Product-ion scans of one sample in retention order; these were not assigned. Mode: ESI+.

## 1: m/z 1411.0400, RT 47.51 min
<mzs>677.7114 678.3790 690.5139 691.6191 692.6319 693.5760 705.6775 706.6143 718.6397 719.6003 720.6138 721.7697 746.7618 842.2605 889.4014 902.8362 904.8755 930.7404</mzs>
<intensities>14 9 13 19 69 100 28 37 58 47 60 34 15 12 12 25 15 7</intensities>

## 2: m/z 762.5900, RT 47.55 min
<mzs>184.0143 185.0145 186.0173 378.3279</mzs>
<intensities>100 27 10 3</intensities>

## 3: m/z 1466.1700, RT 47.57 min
<mzs>706.6388 718.6171 719.5872 720.5930 721.5742 722.5621 732.6544 733.6736 734.6075 745.5945 746.6310 747.6251 748.6248 760.6577 761.7381 903.7819 929.7706 1407.1094</mzs>
<intensities>3 10 13 82 9 3 3 4 14 5 100 26 15 18 3 7 6 11</intensities>

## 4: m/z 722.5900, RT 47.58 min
<mzs>184.0144 185.0179 186.0288 359.2937 364.2417 607.4118 663.4753 704.5291</mzs>
<intensities>100 36 13 4 13 5 82 2</intensities>

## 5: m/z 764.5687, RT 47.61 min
<mzs>184.0092 185.0282 186.0121 361.3085 373.3144 378.2376 379.3269 387.2911 392.3490 404.2261 406.3654 579.6111 623.5121 663.5496 746.6060</mzs>
<intensities>22 8 7 2 4 100 2 38 13 14 9 4 41 14 20</intensities>

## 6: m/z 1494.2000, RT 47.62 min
<mzs>720.7288 721.7507 734.6151 746.6267 747.6453 748.6354 749.7303 760.6483 761.6696 762.7286 772.7047 773.6750 774.6522 775.6550 929.7917 930.7732 931.7520 1435.1783</mzs>
<intensities>12 5 10 66 100 63 3 22 20 11 3 5 14 3 3 8 5 9</intensities>

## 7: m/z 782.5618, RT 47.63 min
<mzs>184.0614 599.5275 627.5786 628.2390 641.5891 723.5419 724.5684</mzs>
<intensities>69 12 100 4 31 66 3</intensities>

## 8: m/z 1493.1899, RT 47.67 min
<mzs>720.6777 721.6717 733.6533 745.7970 746.6700 747.6530 748.6418 760.6818 761.6639 772.6462 773.6749 774.8090 929.6825 930.8004 1434.3159</mzs>
<intensities>5 5 2 4 100 100 6 15 18 6 6 2 8 8 7</intensities>

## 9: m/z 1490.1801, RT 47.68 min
<mzs>718.5988 720.6866 744.6091 745.6744 746.6224 758.6247 760.6460 770.6887 772.6094 786.6752 927.6798 929.6770 1431.1359</mzs>
<intensities>10 7 66 5 100 11 14 4 18 2 8 4 7</intensities>

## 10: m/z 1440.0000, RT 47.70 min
<mzs>718.6172 719.5737 720.6118 721.6609 722.7216 734.6956 735.7090 805.7444 903.7751 1381.1698</mzs>
<intensities>3 9 100 15 8 16 2 3 7 3</intensities>

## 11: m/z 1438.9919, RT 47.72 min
<mzs>692.6447 693.5645 707.7507 718.5779 719.6106 720.5997 721.6346 732.6333 733.6391 734.6851 735.7031 746.6912 747.6339 901.6443 902.6545 903.7788 904.7626 1380.1194</mzs>
<intensities>9 7 5 73 71 94 100 14 16 10 13 9 7 5 11 11 10 9</intensities>

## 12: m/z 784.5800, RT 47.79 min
<mzs>184.0282 185.0138 601.5078 628.6245 629.5628 643.6035 724.5269 725.5377</mzs>
<intensities>100 5 2 2 10 3 11 16</intensities>

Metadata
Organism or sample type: Homo sapiens
Mass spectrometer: LTQ Orbitrap Velos
Preparation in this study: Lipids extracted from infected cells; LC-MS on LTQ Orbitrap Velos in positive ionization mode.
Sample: treatment: mock infection; material: cells; method: lipidomics, positive ionization, LTQ Orbitrap Velos; strain: 2B4; dose: MOI 5; time: 12 h post-infection
Dataset: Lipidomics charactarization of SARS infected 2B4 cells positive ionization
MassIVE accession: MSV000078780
